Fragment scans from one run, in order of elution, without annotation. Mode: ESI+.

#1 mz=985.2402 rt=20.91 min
951.2224 999
879.3057 505
878.6465 460
935.1216 420
847.0983 150
969.7117 148
789.0992 146
950.3418 132
967.8537 125
877.4310 110
968.8683 86
772.5664 85
861.3154 80
901.6040 79
786.9275 79
863.4374 74
870.3093 62
787.9852 55

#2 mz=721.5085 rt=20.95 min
721.5114 999
703.3904 167
661.2284 130
663.3436 120
637.0068 99
636.1122 94
704.3978 87
633.5052 66
591.3650 60
477.3154 48
639.5814 46
662.0302 43
685.3383 43
333.2365 41
573.3459 37
417.4933 35
603.5087 35
604.1938 32

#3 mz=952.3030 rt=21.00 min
355.0710 999
341.0187 590
281.0524 392
359.0297 347
285.0103 306
267.0006 218
299.0624 208
149.0454 179
225.0438 168
429.0896 150
221.0852 134
223.0651 117
415.0342 51
207.0327 50
251.0971 44
799.5281 42
141.0203 39
674.7371 38

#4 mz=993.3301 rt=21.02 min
976.7844 999
975.9543 950
905.9929 725
977.5858 544
908.6797 321
931.3433 305
845.0475 215
934.1432 195
909.5682 193
955.7020 171
703.4655 161
964.5081 157
886.0594 151
670.5143 144
937.3962 143
668.8026 140
588.1709 127
930.0183 124

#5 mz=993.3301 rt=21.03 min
975.6198 999
976.7419 326
905.1889 246
908.0392 206
933.0956 170
949.3173 139
908.8419 95
985.0458 72
892.4921 59
863.5057 56
906.8232 54
843.1181 52
900.6408 52
733.8539 48
935.5114 46
805.0493 42
891.4592 41
877.1694 41

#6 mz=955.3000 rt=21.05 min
892.2679 999
431.1942 336
891.5432 266
429.1099 265
430.0681 208
432.1016 177
355.0552 139
356.1211 135
357.1708 105
358.0899 90
890.5095 74
920.1054 73
447.0173 50
446.1060 49
505.1882 48
372.1844 46
371.2706 46
875.3599 45

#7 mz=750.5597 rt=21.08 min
663.4511 999
732.6223 597
689.8292 468
733.5471 455
665.3192 444
731.8979 415
714.4359 370
690.9002 362
692.9863 293
686.8917 272
687.6536 271
692.0789 267
669.4336 241
742.3998 224
601.0506 182
715.3558 181
665.9794 175
550.2842 173

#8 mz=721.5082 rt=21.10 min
721.5139 999
703.0884 118
661.4929 114
703.8884 87
591.2727 80
704.6179 73
371.0671 68
636.3792 64
521.5192 63
491.3514 51
545.5131 50
664.0760 46
647.2903 45
419.5064 38
469.2682 37
637.1816 36
576.0006 35
605.8301 33

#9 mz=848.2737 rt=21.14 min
355.0708 999
341.0188 400
285.0105 301
281.0517 281
359.0298 255
299.0625 192
266.9997 173
223.0644 110
149.0452 93
429.0893 85
371.1028 60
225.0432 58
207.0328 33
415.0376 32
221.0845 29
147.0661 29
297.0876 22

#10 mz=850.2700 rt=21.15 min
355.0708 999
357.0682 720
356.0715 498
285.0105 472
341.0186 405
281.0520 369
343.0161 263
299.0618 237
359.0292 227
266.9997 218
342.0197 217
223.0643 183
149.0457 170
283.0495 170
287.0061 158
360.0307 155
301.0602 131
225.0438 124

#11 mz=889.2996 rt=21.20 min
870.7598 999
871.5573 576
853.1125 337
829.0461 252
804.3440 226
773.2679 221
826.1404 182
819.5442 175
831.0517 172
553.3679 143
805.0284 142
337.0765 134
851.9622 108
685.3588 103
827.5371 102
859.1117 100
739.4324 97
845.0146 96

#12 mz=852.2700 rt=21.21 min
373.0739 999
447.1340 704
357.0453 675
371.0427 506
372.0829 438
449.0963 364
374.1561 349
431.1324 329
448.1259 311
355.0334 308
356.0323 260
445.1274 251
446.2057 247
283.0127 196
268.8981 187
375.1589 180
433.1713 180
521.1159 176

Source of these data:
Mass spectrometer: LTQ Velos ETD
Run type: blank
Method: lipidomics LC-MS/MS positive mode
Dataset: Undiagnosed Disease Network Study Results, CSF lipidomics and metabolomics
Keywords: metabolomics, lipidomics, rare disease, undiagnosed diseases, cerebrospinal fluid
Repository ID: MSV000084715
